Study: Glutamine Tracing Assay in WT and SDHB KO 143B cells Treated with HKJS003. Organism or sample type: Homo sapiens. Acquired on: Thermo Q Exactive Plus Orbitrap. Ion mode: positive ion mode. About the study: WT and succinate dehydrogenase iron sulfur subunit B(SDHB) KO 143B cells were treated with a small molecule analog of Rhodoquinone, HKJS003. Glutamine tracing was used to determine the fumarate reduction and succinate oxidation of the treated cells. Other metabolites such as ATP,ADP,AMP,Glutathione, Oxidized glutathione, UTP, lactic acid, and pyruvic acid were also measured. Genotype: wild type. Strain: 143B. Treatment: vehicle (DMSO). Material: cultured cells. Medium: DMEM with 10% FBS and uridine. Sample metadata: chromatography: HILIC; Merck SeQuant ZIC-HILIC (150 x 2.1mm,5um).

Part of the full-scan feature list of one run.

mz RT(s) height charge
317.026 470 1.4e5 -
383.116 470 1.3e5 -
385.004 470 1.1e5 -
212.064 470 9.8e4 -
225.173 470 8.9e4 -
120.072 470 8.6e4 -
158.165 470 7.5e4 -
216.065 470 6.9e4 -
149.096 470 5.8e4 -
110.097 470 5.0e4 -
214.067 471 4.3e5 -
146.081 471 3.2e5 -
407.076 471 2.3e5 -
414.102 471 2.2e5 1
98.061 471 1.7e5 -
330.097 471 1.6e5 -
230.045 471 1.5e5 -
190.108 471 1.3e5 -
216.008 471 1.2e5 -
206.991 471 1.1e5 -
173.041 471 1.0e5 -
308.115 471 9.6e4 -
97.992 471 8.3e4 -
281.030 471 8.1e4 -
284.197 471 7.7e4 -
488.179 471 7.6e4 -
141.984 471 6.6e4 -
469.080 471 5.7e4 -
274.071 471 5.4e4 -
180.139 471 4.8e4 -
214.012 473 3.6e5 -
161.092 473 2.0e5 -
401.214 473 1.9e5 -
196.064 473 1.8e5 -
139.988 473 1.6e5 -
121.063 473 1.5e5 -
351.069 473 1.4e5 -
143.082 473 1.4e5 -
416.373 473 1.1e5 -
211.200 473 1.1e5 -
199.015 473 8.6e4 -
310.176 473 8.1e4 -
170.096 473 7.4e4 -
163.112 473 7.4e4 -
252.049 473 7.2e4 -
196.040 473 6.5e4 -
208.133 473 5.1e4 -
219.134 474 4.3e5 -
251.017 474 2.4e5 -
309.129 474 1.8e5 -
158.081 474 1.0e5 -
199.057 474 8.8e4 -
284.080 474 8.8e4 -
143.118 474 7.1e4 -
138.066 476 2.4e5 -
178.059 476 1.6e5 -
208.061 476 1.3e5 -
157.074 476 1.1e5 -
295.044 476 1.1e5 -
375.199 476 1.1e5 -
115.095 476 8.3e4 -
168.123 476 8.1e4 -
228.171 476 6.4e4 -
468.142 477 4.2e5 -
399.137 477 2.9e5 -
574.129 477 1.9e5 -
338.051 477 1.6e5 -
81.070 477 8.9e4 -
248.237 477 7.2e4 -
112.112 478 1.4e5 -
125.038 478 1.2e5 -
111.075 478 1.2e5 -
421.132 478 1.1e5 -
91.055 478 1.1e5 -
200.073 478 1.0e5 -
185.117 478 1.0e5 -
89.060 478 9.2e4 -
369.224 478 7.8e4 -
157.989 480 1.6e5 -
178.159 480 1.5e5 -
830.262 480 1.5e5 -
541.184 480 1.2e5 -
534.187 481 3.6e5 -
277.084 481 3.6e5 -
258.165 481 3.0e5 -
405.635 481 2.9e5 -
748.282 481 2.1e5 -
772.315 483 3.8e5 -
156.991 483 2.5e5 -
537.697 483 2.4e5 -
151.035 483 2.3e5 -
158.986 483 1.1e5 -
258.156 484 3.9e5 -
258.072 484 3.8e5 -
258.068 484 3.3e5 -
530.191 484 2.8e5 2
81.045 484 2.7e5 -
447.163 484 2.3e5 -
662.737 484 2.1e5 2
131.082 484 1.9e5 -
165.051 484 1.6e5 -
71.073 484 1.5e5 -
71.072 484 1.4e5 -
261.604 486 3.5e5 -
98.983 486 1.7e5 -
120.081 486 1.4e5 -
122.072 486 1.3e5 -
126.128 486 1.2e5 -
523.199 487 4.0e5 -
166.027 487 2.3e5 -
156.150 487 1.9e5 -
98.985 487 1.6e5 -
132.028 487 1.6e5 -
433.159 488 3.5e5 -
445.163 488 2.9e5 -
128.107 488 1.2e5 -
338.122 491 2.5e5 -
167.154 491 2.1e5 -
73.077 491 1.9e5 -
90.062 491 1.7e5 -
124.076 491 1.7e5 -
101.071 493 3.7e5 -
230.096 493 1.9e5 -
73.790 493 1.7e5 -
612.183 493 1.3e5 -
529.132 495 2.7e5 -
251.034 495 1.8e5 -
106.075 497 4.3e5 -
118.053 497 3.9e5 -
365.175 497 3.5e5 -
148.004 497 2.7e5 -
106.082 497 2.3e5 -
183.149 497 1.9e5 -
180.103 498 4.1e5 -
176.093 498 3.0e5 -
73.790 498 2.2e5 -
151.084 500 3.0e5 -
90.063 500 2.8e5 -
686.098 500 2.8e5 -
91.060 500 2.7e5 -
112.071 500 2.7e5 -
134.064 500 2.6e5 -
332.562 500 2.3e5 -
100.030 500 2.0e5 -
89.042 501 3.5e5 -
272.172 502 3.8e5 -
154.113 502 3.8e5 -
146.165 504 2.7e5 -
169.986 504 2.3e5 -
482.217 504 2.1e5 -
93.045 504 1.7e5 -
329.137 505 4.1e5 -
244.166 505 4.0e5 -
191.068 505 3.0e5 -
172.060 505 2.4e5 -
177.077 505 2.1e5 -
178.074 505 1.8e5 -
240.145 505 1.4e5 -
194.085 505 1.3e5 -
250.051 507 3.3e5 -
175.066 507 2.5e5 -
136.087 507 2.0e5 -
329.149 507 1.9e5 -
105.045 507 1.2e5 -
156.102 507 9.4e4 -
212.053 508 3.0e5 -
217.070 508 2.4e5 -
218.067 508 1.7e5 -
178.059 508 1.7e5 -
194.078 508 1.3e5 -
172.097 508 1.1e5 -
213.149 508 1.1e5 -
158.986 508 9.9e4 -
345.127 508 7.5e4 -
114.055 508 7.1e4 -
246.181 510 2.7e5 -
117.066 510 1.2e5 -
141.114 510 1.1e5 -
186.149 510 1.1e5 -
72.045 510 1.1e5 -
241.143 510 1.1e5 -
184.170 510 9.6e4 -
258.145 510 8.9e4 -
352.054 510 8.4e4 -
329.193 510 8.2e4 -
134.118 510 7.6e4 -
267.097 511 2.0e5 -
99.056 511 1.7e5 -
130.164 511 1.5e5 -
124.041 511 1.2e5 -
120.045 511 1.2e5 -
298.957 511 1.1e5 -
136.022 511 9.8e4 -
204.134 511 9.7e4 -
199.015 511 8.4e4 -
191.129 511 5.8e4 -
276.155 512 9.0e4 -
279.093 512 8.3e4 -
386.068 512 7.3e4 -
76.021 512 7.3e4 -
